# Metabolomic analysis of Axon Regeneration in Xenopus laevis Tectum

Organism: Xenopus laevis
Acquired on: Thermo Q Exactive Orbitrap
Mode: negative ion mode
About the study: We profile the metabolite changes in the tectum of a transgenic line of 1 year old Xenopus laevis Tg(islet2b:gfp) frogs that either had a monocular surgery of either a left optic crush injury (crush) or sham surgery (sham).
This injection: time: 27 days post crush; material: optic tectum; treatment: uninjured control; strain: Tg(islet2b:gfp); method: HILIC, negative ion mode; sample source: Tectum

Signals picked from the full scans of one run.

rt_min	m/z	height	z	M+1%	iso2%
3.66	87.724	1.2e5	-	-	-
3.66	789.519	1.0e5	-	-	-
3.66	137.091	5.1e4	-	-	-
3.66	194.924	4.9e4	-	-	-
3.68	121.028	1.4e5	-	-	-
3.68	90.518	1.0e5	-	-	-
3.68	91.491	9.6e4	-	-	-
3.68	137.023	6.1e4	-	-	-
3.68	144.066	4.5e4	-	-	-
3.71	219.089	7.6e4	-	-	-
3.73	776.545	7.8e4	-	-	-
3.73	422.230	6.3e4	-	-	-
3.75	223.798	2.4e5	-	-	-
3.75	201.122	2.0e5	-	-	-
3.75	91.019	1.7e5	-	-	-
3.75	200.805	1.4e5	-	-	-
3.75	90.933	1.3e5	-	-	-
3.75	264.136	1.2e5	-	-	-
3.75	173.094	1.2e5	-	-	-
3.75	181.860	1.1e5	-	-	-
3.75	151.025	9.4e4	-	-	-
3.75	127.014	8.0e4	-	-	-
3.75	172.065	7.1e4	-	-	-
3.75	293.007	5.6e4	-	-	-
3.75	243.755	4.9e4	-	-	-
3.76	187.106	2.1e5	-	-	-
3.76	162.982	1.8e5	-	-	-
3.76	161.071	1.6e5	-	-	-
3.76	90.978	1.6e5	-	-	-
3.76	277.131	1.4e5	-	-	-
3.76	157.872	1.4e5	-	-	-
3.76	300.097	1.2e5	-	-	-
3.76	804.577	1.1e5	-	-	-
3.76	221.852	1.0e5	-	-	-
3.76	211.065	9.1e4	-	-	-
3.76	144.894	8.9e4	-	-	-
3.76	91.876	7.8e4	-	-	-
3.76	71.013	6.2e4	-	-	-
3.76	129.018	5.8e4	-	-	-
3.78	789.508	1.4e5	-	-	-
3.78	87.725	1.3e5	-	-	-
3.78	134.046	9.2e4	-	-	-
3.78	155.970	7.9e4	-	-	-
3.80	87.007	1.8e5	-	-	-
3.80	203.855	6.0e4	-	-	-
3.82	244.985	1.6e5	-	-	-
3.82	219.855	7.5e4	-	-	-
3.82	287.152	5.7e4	-	-	-
3.83	221.800	2.6e5	-	-	-
3.83	209.068	2.3e5	-	-	-
3.83	222.830	1.8e5	-	-	-
3.83	328.128	1.5e5	-	-	-
3.83	203.799	1.2e5	-	-	-
3.83	249.099	8.1e4	-	-	-
3.83	139.896	6.0e4	-	-	-
3.83	159.878	6.0e4	-	-	-
3.85	212.979	2.1e5	-	-	-
3.85	68.994	1.4e5	-	-	-
3.85	219.090	1.3e5	-	-	-
3.85	179.863	1.1e5	-	-	-
3.85	87.723	9.6e4	-	-	-
3.85	293.176	9.3e4	-	-	-
3.87	115.014	5.3e4	-	-	-
3.87	311.169	5.2e4	-	-	-
3.88	90.915	6.1e4	-	-	-
3.90	90.933	1.1e5	-	-	-
3.92	90.963	9.0e4	-	-	-
3.92	87.729	8.5e4	-	-	-
3.92	206.871	6.5e4	-	-	-
3.92	152.925	3.6e4	-	-	-
3.94	105.017	1.6e5	-	-	-
3.94	144.991	1.1e5	-	-	-
3.94	789.546	6.1e4	-	-	-
3.94	166.014	5.5e4	-	-	-
3.95	178.977	8.4e4	-	-	-
3.95	191.923	6.0e4	-	-	-
3.97	179.862	2.6e5	-	-	-
3.97	381.160	2.0e5	-	-	-
3.97	789.517	9.3e4	-	-	-
3.99	91.018	2.6e5	-	-	-
3.99	85.003	9.1e4	-	-	-
3.99	105.959	7.6e4	-	-	-
3.99	179.902	6.2e4	-	-	-
4.01	92.008	2.6e5	-	-	-
4.01	116.034	1.3e5	-	-	-
4.01	115.039	1.2e5	-	-	-
4.01	87.728	8.8e4	-	-	-
4.01	789.535	8.4e4	-	-	-
4.01	72.992	8.3e4	-	-	-
4.02	135.029	1.0e5	-	-	-
4.02	87.727	1.0e5	-	-	-
4.02	141.867	7.9e4	-	-	-
4.02	70.624	4.0e4	-	-	-
4.04	243.899	1.4e5	-	-	-
4.04	199.807	7.7e4	-	-	-
4.04	143.864	6.5e4	-	-	-
4.04	155.970	6.4e4	-	-	-
4.06	124.983	5.2e4	-	-	-
4.08	90.990	1.8e5	-	-	-
4.08	99.008	1.4e5	-	-	-
4.08	91.095	1.2e5	-	-	-
4.08	162.086	7.3e4	-	-	-
4.08	137.023	6.2e4	-	-	-
4.09	138.019	1.7e5	-	-	-
4.09	157.871	1.1e5	-	-	-
4.09	205.853	7.7e4	-	-	-
4.11	198.839	1.9e5	-	-	-
4.11	219.855	1.7e5	-	-	-
4.11	263.115	1.6e5	-	-	-
4.11	307.961	1.5e5	-	-	-
4.11	159.878	1.4e5	-	-	-
4.11	203.855	1.2e5	-	-	-
4.11	105.959	1.2e5	-	-	-
4.11	124.954	7.6e4	-	-	-
4.11	789.499	5.8e4	-	-	-
4.13	103.014	2.4e5	-	-	-
4.13	158.978	1.5e5	-	-	-
4.13	93.009	7.5e4	-	-	-
4.13	158.081	6.2e4	-	-	-
4.15	264.136	5.0e4	-	-	-
4.15	386.075	3.8e4	-	-	-
4.16	197.889	2.6e5	-	-	-
4.16	178.815	2.5e5	-	-	-
4.16	176.817	2.0e5	-	-	-
4.16	145.941	1.9e5	-	-	-
4.16	135.970	1.9e5	-	-	-
4.16	207.918	1.7e5	-	-	-
4.16	181.860	1.7e5	-	-	-
4.16	91.491	1.5e5	-	-	-
4.16	90.518	1.4e5	-	-	-
4.16	98.024	9.8e4	-	-	-
4.16	245.947	8.6e4	-	-	-
4.16	113.023	6.3e4	-	-	-
4.16	133.875	6.2e4	-	-	-
4.16	131.070	4.5e4	-	-	-
4.18	241.899	2.5e5	-	-	-
4.18	194.924	1.6e5	-	-	-
4.18	126.935	1.3e5	-	-	-
4.18	212.884	1.2e5	-	-	-
4.18	143.034	7.0e4	-	-	-
4.18	117.055	5.6e4	-	-	-
4.20	441.491	5.0e4	-	-	-
4.22	142.896	1.9e5	-	-	-
4.22	789.472	1.1e5	-	-	-
4.22	226.824	7.1e4	-	-	-
4.23	92.974	1.9e5	-	-	-
4.23	123.901	1.5e5	-	-	-
4.23	207.918	1.0e5	-	-	-
4.23	126.880	9.3e4	-	-	-
4.23	87.718	8.3e4	-	-	-
4.23	182.988	4.9e4	-	-	-
4.25	635.829	5.2e4	-	-	-
4.25	144.894	5.1e4	-	-	-
4.27	145.050	2.5e5	-	-	-
4.27	134.046	6.7e4	-	-	-
4.27	134.071	5.1e4	-	-	-
4.29	181.081	1.3e5	-	-	-
4.29	87.723	1.0e5	-	-	-
4.30	172.091	2.2e5	-	-	-
4.30	305.963	2.2e5	-	-	-
4.30	156.056	1.2e5	-	-	-
4.30	90.910	1.2e5	-	-	-
4.30	198.839	1.0e5	-	-	-
4.30	211.830	8.7e4	-	-	-
4.30	128.932	8.0e4	-	-	-
4.30	157.862	7.0e4	-	-	-
4.30	159.859	6.5e4	-	-	-
4.30	241.758	3.8e4	-	-	-
4.32	90.987	2.6e5	-	-	-
4.32	91.019	2.0e5	-	-	-
4.34	128.034	7.9e4	-	-	-
4.34	119.034	7.0e4	-	-	-
4.34	91.048	6.4e4	-	-	-
4.34	219.090	5.7e4	-	-	-
4.36	121.013	1.8e5	-	-	-
4.37	145.050	2.6e5	-	-	-
4.37	311.975	1.7e5	-	-	-
4.37	87.723	1.1e5	-	-	-
4.37	789.523	9.0e4	-	-	-
4.39	129.055	2.3e5	-	-	-
4.39	297.959	1.5e5	-	-	-
4.39	789.509	1.2e5	-	-	-
4.41	203.947	9.6e4	-	-	-
4.41	293.007	4.5e4	-	-	-
4.43	162.840	2.3e5	-	-	-
4.43	90.518	1.2e5	-	-	-
4.43	87.724	1.1e5	-	-	-
4.43	91.491	1.1e5	-	-	-
4.44	178.833	1.9e5	-	-	-
4.44	94.010	1.7e5	-	-	-
4.44	130.014	1.4e5	-	-	-
4.44	157.872	1.4e5	-	-	-
4.46	128.017	9.9e4	-	-	-
4.46	635.726	7.4e4	-	-	-
4.48	133.040	1.0e5	-	-	-
4.48	87.725	8.4e4	-	-	-
4.48	159.844	5.6e4	-	-	-
4.50	176.836	2.0e5	-	-	-
4.50	87.726	1.0e5	-	-	-
4.50	182.896	1.0e5	-	-	-
4.50	87.724	8.8e4	-	-	-
4.50	126.880	6.7e4	-	-	-
4.50	216.877	5.4e4	-	-	-
4.51	140.985	2.0e5	-	-	-
4.51	192.928	2.0e5	-	-	-
4.51	156.056	1.4e5	-	-	-
4.51	789.549	9.4e4	-	-	-
4.51	180.830	7.4e4	-	-	-
4.51	115.014	5.7e4	-	-	-
4.53	91.490	1.1e5	-	-	-
4.53	87.727	9.5e4	-	-	-
4.53	128.932	6.4e4	-	-	-
4.53	134.071	6.3e4	-	-	-
4.58	253.827	7.8e4	-	-	-
4.58	179.902	7.1e4	-	-	-
4.60	259.816	2.3e5	-	-	-
4.60	68.994	1.0e5	-	-	-
4.60	211.065	8.3e4	-	-	-
4.60	467.716	6.2e4	-	-	-
4.60	125.899	5.3e4	-	-	-
4.62	92.008	2.6e5	-	-	-
4.62	439.685	2.2e5	-	-	-
4.62	203.799	1.5e5	-	-	-
4.62	203.844	1.2e5	-	-	-
4.62	215.138	1.1e5	-	-	-
4.62	194.103	9.2e4	-	-	-
4.62	148.006	8.9e4	-	-	-
4.62	238.858	4.8e4	-	-	-
4.64	116.927	1.9e5	-	-	-
4.64	91.095	1.3e5	-	-	-
4.64	789.513	7.7e4	-	-	-
4.65	91.021	1.8e5	-	-	-
4.65	91.041	8.5e4	-	-	-
4.65	159.065	6.8e4	-	-	-
4.67	91.018	2.5e5	-	-	-
4.67	90.978	1.5e5	-	-	-
4.67	91.072	1.5e5	-	-	-
4.67	90.952	1.2e5	-	-	-
4.67	130.050	7.3e4	-	-	-
4.69	90.518	1.2e5	-	-	-
4.69	178.977	6.9e4	-	-	-
4.70	443.679	1.7e5	-	-	-
4.70	87.731	1.1e5	-	-	-
4.70	471.710	7.5e4	-	-	-
4.70	192.051	6.2e4	-	-	-
4.70	445.675	5.7e4	-	-	-
4.70	180.830	5.6e4	-	-	-
4.70	205.841	5.5e4	-	-	-
4.72	437.688	9.9e4	-	-	-
4.72	469.713	9.3e4	-	-	-
4.72	789.580	8.0e4	-	-	-
4.74	98.024	8.5e4	-	-	-
4.74	87.728	8.2e4	-	-	-
4.74	161.849	7.8e4	-	-	-
4.74	179.841	7.3e4	-	-	-
4.74	177.844	6.7e4	-	-	-
4.76	200.805	2.2e5	-	-	-
4.76	203.947	7.3e4	-	-	-
4.77	119.034	7.2e4	-	-	-
4.77	311.975	6.5e4	-	-	-
4.77	125.898	6.2e4	-	-	-
4.77	258.819	5.1e4	-	-	-
4.79	112.998	6.5e4	-	-	-
4.83	87.722	5.1e4	-	-	-
4.83	159.065	4.3e4	-	-	-
4.83	87.724	4.3e4	-	-	-
4.83	137.023	3.2e4	-	-	-
4.84	126.979	3.3e4	-	-	-
4.86	202.802	3.5e4	-	-	-
4.86	217.865	3.2e4	-	-	-
4.86	261.813	2.6e4	-	-	-
4.88	128.932	4.0e4	-	-	-
4.88	178.977	3.7e4	-	-	-
4.91	192.928	1.1e5	-	-	-
4.91	191.931	6.4e4	-	-	-
4.91	182.988	2.8e4	-	-	-
4.93	90.518	4.5e4	-	-	-
5.00	186.103	2.4e5	-	-	-
5.00	172.091	7.6e4	-	-	-
5.00	89.023	7.0e4	-	-	-
5.00	162.843	5.3e4	-	-	-
5.00	182.900	1.0e4	-	-	-
5.02	92.927	2.8e4	-	-	-
5.05	189.931	2.2e5	-	-	-
5.05	135.075	2.1e5	-	-	-
5.05	148.007	5.7e4	-	-	-
5.05	172.082	5.0e4	-	-	-
5.05	135.970	5.0e4	-	-	-
5.05	258.916	4.7e4	-	-	-
5.05	215.138	4.1e4	-	-	-
5.05	87.728	2.8e4	-	-	-
5.05	238.093	2.6e4	-	-	-
5.05	194.988	2.5e4	-	-	-
5.05	114.989	2.0e4	-	-	-
5.05	127.896	1.8e4	-	-	-
5.05	93.009	1.6e4	-	-	-
5.05	143.864	1.3e4	-	-	-
5.07	123.901	2.1e5	-	-	-
5.07	155.873	2.0e5	-	-	-
5.07	84.950	1.7e5	-	-	-
5.07	172.091	1.4e5	-	-	-
5.07	126.880	1.4e5	-	-	-
5.07	381.161	1.3e5	-	-	-
5.07	223.849	1.3e5	-	-	-
5.07	232.109	1.1e5	-	-	-
5.07	172.083	9.8e4	-	-	-
5.07	265.851	9.6e4	-	-	-
5.07	260.141	9.5e4	-	-	-
5.07	177.844	9.3e4	-	-	-
5.07	156.056	8.9e4	-	-	-
5.07	236.096	8.7e4	-	-	-
5.07	125.899	8.3e4	-	-	-
5.07	222.080	8.2e4	-	-	-
5.07	197.812	7.2e4	-	-	-
5.07	246.125	6.9e4	-	-	-
5.07	250.112	6.7e4	-	-	-
5.07	174.864	6.6e4	-	-	-
5.07	305.964	6.1e4	-	-	-
5.07	128.877	6.1e4	-	-	-
5.07	68.994	6.0e4	-	-	-
5.07	307.961	5.6e4	-	-	-
5.07	163.846	5.4e4	-	-	-
5.07	240.855	5.3e4	-	-	-
5.07	238.858	5.3e4	-	-	-
5.07	180.972	4.9e4	-	-	-
5.07	168.875	3.4e4	-	-	-
5.07	91.876	2.9e4	-	-	-
5.07	169.873	2.7e4	-	-	-
5.07	282.038	2.4e4	-	-	-
5.07	107.022	1.6e4	-	-	-
5.18	259.817	2.5e5	-	-	-
5.18	135.075	2.3e5	-	-	-
5.18	173.084	2.0e5	-	-	-
5.18	258.047	1.9e5	-	-	-
5.18	174.955	1.7e5	-	-	-
5.18	135.970	1.5e5	-	-	-
5.18	114.016	1.5e5	-	-	-
5.18	258.916	1.5e5	-	-	-
5.18	249.942	1.2e5	-	-	-
5.18	282.038	1.2e5	-	-	-
5.18	88.003	1.1e5	-	-	-
5.18	231.932	9.6e4	-	-	-
5.18	179.902	8.6e4	-	-	-
5.18	156.056	8.4e4	-	-	-
5.18	84.008	8.3e4	-	-	-
5.18	145.941	8.2e4	-	-	-
5.18	141.867	7.5e4	-	-	-
5.18	238.858	5.9e4	-	-	-
5.18	228.994	5.9e4	-	-	-
5.18	160.954	5.9e4	-	-	-
5.18	253.827	5.9e4	-	-	-
5.18	169.873	5.5e4	-	-	-
5.18	260.141	5.3e4	-	-	-
5.18	245.947	5.2e4	-	-	-
5.18	236.096	4.8e4	-	-	-
5.18	125.872	4.6e4	-	-	-
5.18	297.869	4.4e4	-	-	-
5.18	144.991	4.0e4	-	-	-
5.18	240.855	3.9e4	-	-	-
5.18	193.926	3.9e4	-	-	-
5.18	87.726	3.7e4	-	-	-
5.18	138.019	3.6e4	-	-	-
5.18	102.948	3.4e4	-	-	-
5.18	87.725	3.2e4	-	-	-
5.18	103.014	3.1e4	-	-	-
5.18	87.008	2.9e4	-	-	-
5.18	87.728	2.6e4	-	-	-
5.18	164.102	2.6e4	-	-	-
5.18	91.491	2.3e4	-	-	-
5.18	87.729	2.2e4	-	-	-
5.18	131.034	2.2e4	-	-	-
5.18	87.731	2.2e4	-	-	-
5.19	182.896	2.4e5	-	-	-
5.19	191.855	2.3e5	-	-	-
5.19	126.880	2.3e5	-	-	-
5.19	209.834	2.0e5	-	-	-
5.19	221.800	1.9e5	-	-	-
5.19	217.865	1.9e5	-	-	-
5.19	155.873	1.6e5	-	-	-
5.19	326.830	1.6e5	-	-	-
5.19	174.864	1.5e5	-	-	-
5.19	157.862	1.4e5	-	-	-
5.19	128.877	1.4e5	-	-	-
5.19	185.865	1.4e5	-	-	-
5.19	168.875	1.3e5	-	-	-
5.19	148.007	1.3e5	-	-	-
5.19	191.929	1.2e5	-	-	-
5.19	265.851	1.1e5	-	-	-
5.19	308.770	1.1e5	-	-	-
5.19	221.852	8.6e4	-	-	-
5.19	219.855	7.5e4	-	-	-
5.19	194.924	7.4e4	-	-	-
5.19	306.773	7.3e4	-	-	-
5.19	316.801	7.2e4	-	-	-
5.19	184.886	6.8e4	-	-	-
5.19	159.859	6.6e4	-	-	-
5.19	171.871	6.5e4	-	-	-
5.19	232.109	5.9e4	-	-	-
5.19	248.887	5.5e4	-	-	-
5.19	246.125	5.3e4	-	-	-
